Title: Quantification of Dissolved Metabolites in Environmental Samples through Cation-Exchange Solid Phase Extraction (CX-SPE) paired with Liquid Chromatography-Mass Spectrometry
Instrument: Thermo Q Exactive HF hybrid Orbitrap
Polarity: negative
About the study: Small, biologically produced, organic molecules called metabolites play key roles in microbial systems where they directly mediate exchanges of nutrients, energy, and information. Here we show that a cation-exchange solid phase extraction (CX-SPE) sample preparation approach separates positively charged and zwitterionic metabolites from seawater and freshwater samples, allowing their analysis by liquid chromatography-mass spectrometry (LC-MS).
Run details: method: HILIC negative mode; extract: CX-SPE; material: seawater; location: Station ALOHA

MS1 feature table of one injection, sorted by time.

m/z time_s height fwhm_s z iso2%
163.006 215 1.0e5 13 - -
141.074 215 7.3e4 19 - -
117.928 215 5.1e4 36 - -
170.072 215 4.8e4 14 - -
204.013 215 4.7e4 12 - -
61.027 216 6.3e4 49 - -
183.992 216 4.8e4 13 - -
124.051 217 3.3e5 11 - -
95.024 217 2.8e5 7 - -
65.997 217 2.3e5 6 - -
138.066 217 2.1e5 6 - -
146.072 217 2.1e5 15 - -
198.078 217 2.1e5 22 - -
69.008 217 1.7e5 14 - -
173.083 217 1.7e5 15 - -
225.089 217 1.4e5 9 - -
87.019 217 1.2e5 14 - -
176.082 217 9.1e4 7 - -
199.073 217 8.4e4 33 - -
147.031 217 7.3e4 4 - -
211.074 217 6.2e4 13 - -
187.073 217 6.1e4 13 - -
138.030 217 5.8e4 16 - -
151.051 217 5.2e4 38 - -
191.057 217 5.1e4 8 - -
255.100 217 4.7e4 12 - -
205.051 217 4.6e4 58 - -
228.205 217 4.3e4 4 - -
167.053 218 1.4e5 5 - -
194.906 219 1.3e5 93 - -
241.085 219 4.2e4 9 - -
246.008 220 8.6e4 14 - -
154.014 220 6.0e4 12 - -
221.082 221 1.2e5 14 - -
229.018 221 7.7e4 7 - -
215.002 222 3.3e5 11 1 -
242.013 222 1.7e5 14 - -
355.099 222 1.7e5 161 - -
138.066 223 2.2e5 5 - -
162.067 223 1.9e5 17 - -
123.067 223 1.8e5 9 - -
96.959 223 1.2e5 30 - -
189.981 223 1.1e5 9 - -
84.019 223 9.6e4 23 - -
127.075 223 8.1e4 8 - -
174.513 223 6.5e4 15 - -
200.057 223 6.0e4 14 - -
139.014 223 5.7e4 8 - -
137.046 223 5.4e4 20 - -
223.074 223 4.8e4 30 - -
189.089 223 4.6e4 15 - -
205.073 223 4.5e4 21 - -
229.084 223 4.2e4 12 - -
230.013 224 1.3e5 9 - -
235.122 224 1.2e5 260 - -
154.063 224 8.9e4 7 - -
188.939 224 6.8e4 32 - -
200.997 224 5.6e4 15 - -
155.071 225 2.4e5 6 - -
61.115 225 1.5e5 9 - -
122.071 225 6.4e4 29 - -
182.046 225 5.2e4 18 - -
185.154 225 5.1e4 17 - -
88.987 225 4.5e4 19 - -
177.092 225 4.5e4 4 - -
97.065 225 4.3e4 9 - -
164.065 225 4.2e4 12 - -
61.996 226 3.0e5 8 - -
79.956 226 2.4e5 9 - -
199.061 226 8.1e4 8 - -
153.030 226 7.2e4 20 - -
227.177 226 6.3e4 24 - -
111.008 226 4.6e4 24 - -
167.053 227 1.5e5 7 - -
61.998 227 7.7e4 8 - -
193.050 227 5.6e4 22 - -
420.171 227 4.8e4 56 - -
61.006 227 4.2e4 24 - -
226.990 227 1.8e5 5 - -
209.987 227 1.5e5 5 - -
439.086 227 1.3e5 6 - -
167.001 227 9.0e4 10 - -
461.068 227 8.3e4 4 - -
243.993 227 4.6e4 15 - -
108.021 227 4.4e4 22 - -
207.066 228 2.0e5 5 - -
61.002 228 1.8e5 6 - -
104.024 228 1.2e5 7 - -
94.962 228 4.9e4 38 - -
97.028 228 4.4e4 20 - -
173.013 229 3.1e5 8 2 -
157.086 229 1.1e5 5 - -
347.035 229 1.1e5 9 - -
103.039 230 1.5e5 26 - -
212.002 230 5.2e4 14 - -
194.076 231 1.3e5 37 - -
225.052 231 9.7e4 6 - -
322.040 231 7.6e4 6 - -
200.173 231 5.9e4 168 - -
258.922 231 5.4e4 14 - -
